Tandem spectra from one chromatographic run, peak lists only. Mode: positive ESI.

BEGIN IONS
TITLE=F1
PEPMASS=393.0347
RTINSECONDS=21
110.9746 4
138.9707 8
144.9568 4
146.9948 4
156.9798 93
158.9811 3
174.9913 100
175.9950 8
176.9914 3
193.0025 56
211.0122 16
275.0080 21
277.0169 3
293.0179 15
END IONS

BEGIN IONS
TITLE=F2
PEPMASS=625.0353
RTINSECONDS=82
477.9901 5
540.0082 11
558.0192 4
622.0290 100
623.0317 19
END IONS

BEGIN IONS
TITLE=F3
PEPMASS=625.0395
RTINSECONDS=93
475.9921 3
477.9918 5
540.0072 13
558.0188 4
622.0284 100
623.0317 19
END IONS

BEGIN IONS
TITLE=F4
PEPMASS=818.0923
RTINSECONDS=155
197.0683 100
198.0714 10
199.0758 4
644.0212 16
END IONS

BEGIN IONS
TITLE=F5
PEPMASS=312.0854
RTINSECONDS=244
92.0505 10
108.0435 38
119.0776 4
127.0488 5
133.0738 5
150.0669 6
154.0621 12
155.0671 3
156.0109 36
156.0767 100
157.0806 9
164.0397 4
173.0608 11
218.0213 7
245.1022 13
246.1063 4
END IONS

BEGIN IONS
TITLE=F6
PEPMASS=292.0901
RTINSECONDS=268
123.1176 4
124.0373 5
130.0644 18
131.0692 4
136.0196 6
143.0814 3
157.0159 4
162.9932 4
163.0329 100
164.0327 11
202.1012 4
233.0759 4
259.1162 4
260.1184 6
261.1235 4
277.0748 4
292.0902 77
END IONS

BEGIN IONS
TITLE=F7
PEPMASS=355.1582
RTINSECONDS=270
118.0639 4
159.1165 3
163.0318 26
163.1216 10
164.0361 4
164.0943 10
164.1303 66
165.0500 4
165.0953 5
174.0906 29
175.0938 6
189.0476 11
191.0345 3
191.0624 6
191.1175 100
192.1253 97
193.1298 9
196.1233 3
233.1096 8
276.0580 6
292.0874 10
355.1585 4
END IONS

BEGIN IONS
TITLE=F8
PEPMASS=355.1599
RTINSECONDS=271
97.0659 7
121.0628 6
149.1074 6
155.0393 9
163.0311 39
163.1235 19
164.0346 6
164.0894 12
164.1096 13
164.1320 47
165.0498 14
165.1360 7
174.0912 56
189.0448 6
191.0645 10
191.1166 99
192.1259 100
193.1270 7
196.1216 14
291.0756 6
292.0864 9
355.1590 9
END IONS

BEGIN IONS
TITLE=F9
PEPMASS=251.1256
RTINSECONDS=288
98.9852 6
121.0278 79
122.0308 7
149.0591 100
149.0997 4
150.0627 11
205.1220 47
206.1221 4
END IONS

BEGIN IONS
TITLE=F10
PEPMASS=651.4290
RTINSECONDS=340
123.0389 4
237.1062 7
398.2402 4
649.3066 6
649.3702 3
651.4265 100
END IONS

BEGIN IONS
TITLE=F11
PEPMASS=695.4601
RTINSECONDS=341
99.9870 5
209.0824 4
398.2402 9
437.1961 11
695.4564 100
END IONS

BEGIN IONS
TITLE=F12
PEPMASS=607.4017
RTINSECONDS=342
137.0578 3
607.4023 100
END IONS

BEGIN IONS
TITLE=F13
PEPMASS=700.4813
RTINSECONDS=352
123.0411 8
250.2552 11
251.2346 7
268.2635 96
269.2676 10
437.1924 100
438.1971 28
439.1914 5
END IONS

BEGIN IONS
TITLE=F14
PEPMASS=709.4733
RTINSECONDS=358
437.1901 17
438.2003 5
439.1985 2
709.4703 100
END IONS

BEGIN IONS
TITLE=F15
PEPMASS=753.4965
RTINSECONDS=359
233.1168 3
437.1944 25
438.1958 6
438.9493 3
753.4975 100
END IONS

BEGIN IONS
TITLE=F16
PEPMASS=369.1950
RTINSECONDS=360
121.1004 8
163.0312 27
164.0398 21
165.0452 5
191.1429 15
210.1281 5
237.1108 8
313.1377 38
314.1399 10
367.1644 5
369.1994 100
END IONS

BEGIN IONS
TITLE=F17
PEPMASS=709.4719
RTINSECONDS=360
359.0343 3
369.2023 3
437.1932 6
438.1961 4
707.3774 3
709.4756 100
END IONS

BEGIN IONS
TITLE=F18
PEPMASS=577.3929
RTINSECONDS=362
99.0433 4
136.0049 3
333.2030 3
577.3934 100
END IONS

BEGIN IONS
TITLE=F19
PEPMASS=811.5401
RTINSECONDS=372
811.5404 100
END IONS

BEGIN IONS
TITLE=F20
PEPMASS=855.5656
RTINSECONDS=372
323.1473 5
855.5637 100
END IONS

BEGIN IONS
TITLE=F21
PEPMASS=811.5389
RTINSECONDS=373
123.0412 3
811.5392 100
END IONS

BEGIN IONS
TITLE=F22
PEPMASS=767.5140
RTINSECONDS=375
89.0573 2
123.0805 2
767.5117 100
END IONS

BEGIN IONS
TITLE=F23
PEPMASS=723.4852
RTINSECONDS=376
123.0394 3
237.1145 2
723.4865 100
END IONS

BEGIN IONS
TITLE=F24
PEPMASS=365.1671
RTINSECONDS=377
107.0851 4
145.0655 7
145.1047 4
165.0478 100
166.0515 7
167.0385 5
173.0987 16
201.1284 34
202.1294 6
363.2552 4
END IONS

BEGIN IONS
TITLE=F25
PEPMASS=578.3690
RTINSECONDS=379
133.0848 5
251.1203 3
575.3583 8
576.3673 3
578.3643 100
END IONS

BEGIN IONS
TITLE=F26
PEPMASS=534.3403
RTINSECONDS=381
89.0554 3
95.0859 3
123.0410 4
123.0781 4
133.0854 5
139.0042 4
235.1366 4
309.1859 3
403.2249 3
531.3336 4
534.3386 100
END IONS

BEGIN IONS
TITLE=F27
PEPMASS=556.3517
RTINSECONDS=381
89.0578 6
115.1121 5
181.0854 8
190.8991 5
223.0923 6
237.1149 6
556.3501 100
END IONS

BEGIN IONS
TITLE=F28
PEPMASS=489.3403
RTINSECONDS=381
89.0583 3
97.0665 4
107.0857 2
109.0624 4
123.0399 4
177.1111 2
444.1532 2
489.3392 100
END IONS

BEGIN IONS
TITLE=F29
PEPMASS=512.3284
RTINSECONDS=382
89.0584 7
123.0788 6
157.0175 6
209.0795 6
251.1245 5
269.1360 5
357.1406 5
512.3225 100
END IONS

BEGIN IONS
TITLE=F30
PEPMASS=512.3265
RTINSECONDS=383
89.0597 9
123.0411 5
133.0845 16
177.1067 5
181.0840 8
209.0754 4
237.1076 9
263.0888 4
267.1231 5
325.1555 6
405.1651 5
509.3173 5
512.3260 100
END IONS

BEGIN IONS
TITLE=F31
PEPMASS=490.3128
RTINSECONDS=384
89.0591 7
101.0572 5
139.0077 6
187.0259 5
357.1483 5
429.1724 6
446.1893 5
487.3181 8
490.3127 100
END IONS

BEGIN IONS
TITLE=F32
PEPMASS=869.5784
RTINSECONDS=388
130.9991 4
869.5810 100
END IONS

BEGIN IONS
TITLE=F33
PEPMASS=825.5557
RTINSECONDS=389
367.1288 2
825.5583 100
END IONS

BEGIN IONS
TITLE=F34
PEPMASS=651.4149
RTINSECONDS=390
123.0420 4
133.0854 7
267.1241 4
351.1803 4
357.1440 20
358.1464 7
407.1887 4
423.1985 5
648.4038 4
651.4086 100
END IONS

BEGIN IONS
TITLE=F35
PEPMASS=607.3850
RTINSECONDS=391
89.0613 3
101.0976 3
133.0855 10
145.1202 3
159.1398 4
293.1465 4
329.2073 4
335.1964 5
353.1953 5
393.1456 3
605.3097 3
607.3854 100
END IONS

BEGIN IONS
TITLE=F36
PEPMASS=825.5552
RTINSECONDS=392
237.1091 3
825.5558 100
END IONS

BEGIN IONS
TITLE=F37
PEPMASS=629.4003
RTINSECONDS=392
133.0838 7
181.0826 8
197.0788 8
251.1242 6
317.1773 23
335.1879 45
336.1883 11
353.2008 36
354.2077 8
629.3917 100
END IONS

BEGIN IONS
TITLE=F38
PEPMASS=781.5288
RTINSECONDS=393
101.0957 2
137.0585 2
197.0774 3
477.1683 2
781.5275 100
END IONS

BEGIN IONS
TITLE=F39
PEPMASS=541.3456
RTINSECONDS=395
89.0588 5
123.0409 4
165.0491 3
178.1161 3
223.0955 3
538.3410 5
538.8399 3
539.2808 5
539.3368 3
541.3453 100
END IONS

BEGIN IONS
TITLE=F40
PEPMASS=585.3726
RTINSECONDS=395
179.0667 3
237.1122 3
283.1197 4
311.1529 4
582.8644 5
583.3747 3
585.3699 100
END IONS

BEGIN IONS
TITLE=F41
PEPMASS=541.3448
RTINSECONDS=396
89.0597 9
133.0850 4
137.0606 3
139.0737 3
193.0820 3
223.0971 4
237.1101 4
251.0982 3
277.1422 3
538.3450 3
541.3469 100
END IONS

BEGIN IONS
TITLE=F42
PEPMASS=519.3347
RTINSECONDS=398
80.9475 4
103.0762 3
111.0401 4
123.0412 3
205.0807 6
209.0768 4
517.3449 4
519.3330 100
END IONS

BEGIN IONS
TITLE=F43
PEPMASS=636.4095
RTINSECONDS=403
89.0572 3
123.0411 3
133.0857 7
139.0056 3
145.1223 3
237.1113 3
317.2063 6
339.1885 9
633.3829 4
633.4321 4
634.4045 3
636.4058 100
END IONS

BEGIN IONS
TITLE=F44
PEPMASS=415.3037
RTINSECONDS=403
119.0830 5
133.0634 5
151.0751 4
179.1053 5
357.2014 5
369.1875 4
415.3035 100
END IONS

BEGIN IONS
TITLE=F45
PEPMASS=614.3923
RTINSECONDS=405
123.0413 4
133.0824 4
159.1380 2
164.9241 2
195.0976 2
197.0800 3
237.1110 3
285.1265 2
307.1278 2
317.2123 16
318.2109 4
325.1654 3
339.1902 3
369.1900 2
371.1583 4
614.3932 100
END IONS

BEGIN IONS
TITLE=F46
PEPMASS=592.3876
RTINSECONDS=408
87.0466 2
89.0598 2
103.0759 2
123.0375 2
133.0834 3
137.0972 2
157.0183 2
177.0827 2
195.1013 3
263.1280 2
309.1300 2
317.2069 2
589.3244 3
592.3813 100
END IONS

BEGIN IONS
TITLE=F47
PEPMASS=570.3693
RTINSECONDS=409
89.0587 5
95.0862 3
123.0796 3
147.1007 3
237.1104 3
275.1587 4
294.1490 3
295.1072 3
407.1992 3
567.3388 3
568.6859 3
570.3655 100
END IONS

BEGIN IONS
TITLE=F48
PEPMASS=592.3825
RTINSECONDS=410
89.0592 4
123.0406 5
133.0844 5
137.0575 4
197.0792 3
213.1091 3
295.1477 3
317.2093 3
375.1839 3
592.3761 100
END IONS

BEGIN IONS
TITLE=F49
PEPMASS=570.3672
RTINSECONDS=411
103.0765 3
113.0602 2
123.0397 5
137.0566 4
237.1096 2
339.1935 3
371.1610 2
567.3544 4
570.3662 100
END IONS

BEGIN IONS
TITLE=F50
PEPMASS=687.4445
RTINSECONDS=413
89.0596 4
123.0405 3
129.0948 3
133.0874 4
147.0995 4
159.1387 4
169.0856 3
467.2202 3
684.4360 3
685.7457 3
687.4401 100
END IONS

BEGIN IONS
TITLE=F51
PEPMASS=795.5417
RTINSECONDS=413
123.0379 4
181.0869 4
237.1125 4
339.1497 4
795.5452 100
END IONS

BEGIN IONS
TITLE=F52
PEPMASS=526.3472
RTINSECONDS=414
123.0419 8
139.0704 4
181.0818 5
209.0798 5
235.1380 5
237.1135 6
251.0956 5
285.1294 4
294.1537 4
467.2149 5
524.6721 6
526.3445 100
END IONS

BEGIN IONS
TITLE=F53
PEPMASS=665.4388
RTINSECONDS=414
89.0601 6
123.0421 3
145.1224 4
147.1043 5
159.1389 3
177.1137 3
197.0804 6
345.2403 4
363.1805 3
371.1682 4
663.4373 4
665.4302 100
END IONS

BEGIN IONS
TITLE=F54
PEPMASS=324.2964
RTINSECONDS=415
82.0651 3
95.0849 3
179.0671 4
235.1304 3
252.2731 12
253.2772 4
264.2737 100
265.2783 16
282.2872 8
END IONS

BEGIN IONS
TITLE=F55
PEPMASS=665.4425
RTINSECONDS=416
89.0604 5
123.0417 6
133.0878 4
237.1182 7
293.1084 4
323.1556 4
364.2903 7
663.3511 13
663.4413 5
665.4393 100
END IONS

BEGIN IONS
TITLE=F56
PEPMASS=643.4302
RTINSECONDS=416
89.0612 5
133.0893 3
137.0624 3
177.1185 4
179.1468 2
197.0765 2
237.1175 4
309.1784 3
317.1151 2
561.4031 4
640.4099 4
641.4149 4
643.4261 100
END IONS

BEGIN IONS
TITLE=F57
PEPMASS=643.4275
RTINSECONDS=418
80.9493 6
89.0619 4
123.0426 3
133.0851 3
149.0957 3
159.1447 5
181.0855 4
211.0989 4
223.0942 4
323.1524 3
467.2190 3
561.4113 16
562.4114 5
640.4100 3
643.4260 100
END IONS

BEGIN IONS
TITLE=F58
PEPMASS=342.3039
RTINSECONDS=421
252.2709 12
264.2710 100
265.2744 19
282.2817 3
END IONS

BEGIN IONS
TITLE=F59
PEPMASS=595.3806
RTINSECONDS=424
223.0927 4
239.0891 1
251.1223 2
291.1153 1
509.2822 1
592.7027 3
593.0417 2
593.7030 2
595.3810 100
END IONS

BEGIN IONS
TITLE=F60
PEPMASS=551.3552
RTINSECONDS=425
97.0644 2
137.0594 2
164.9208 1
171.0642 2
191.0655 2
215.0891 2
235.1192 1
251.1225 1
491.2703 1
548.3576 2
548.6743 4
549.3766 2
551.3560 100
END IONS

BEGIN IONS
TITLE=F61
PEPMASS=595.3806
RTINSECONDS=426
129.0892 2
133.0851 3
176.1564 3
199.0884 3
309.1658 2
327.1509 3
592.7001 2
593.0365 6
593.3237 2
593.3965 2
595.3824 100
END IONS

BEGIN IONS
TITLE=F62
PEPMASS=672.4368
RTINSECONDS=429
89.0625 4
123.0408 4
133.0868 4
137.0561 5
209.0806 3
237.1158 4
385.1865 3
386.1801 3
555.2240 3
670.7510 4
672.4352 100
END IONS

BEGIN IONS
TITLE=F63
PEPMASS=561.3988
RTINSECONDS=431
161.1340 4
207.1002 4
223.0521 4
251.0863 4
307.0642 4
385.1775 6
394.2074 4
431.1861 5
457.2126 6
513.2639 21
514.2618 5
541.2615 7
559.3216 4
561.3979 100
END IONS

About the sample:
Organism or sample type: Ceratotherium simum simum
Instrument: maXis
Preparation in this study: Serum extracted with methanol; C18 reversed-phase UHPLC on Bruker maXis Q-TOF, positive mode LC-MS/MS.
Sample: treatment: digested; extract: methanol; material: serum
Title: SD Zoo - Rhino serum - 2020
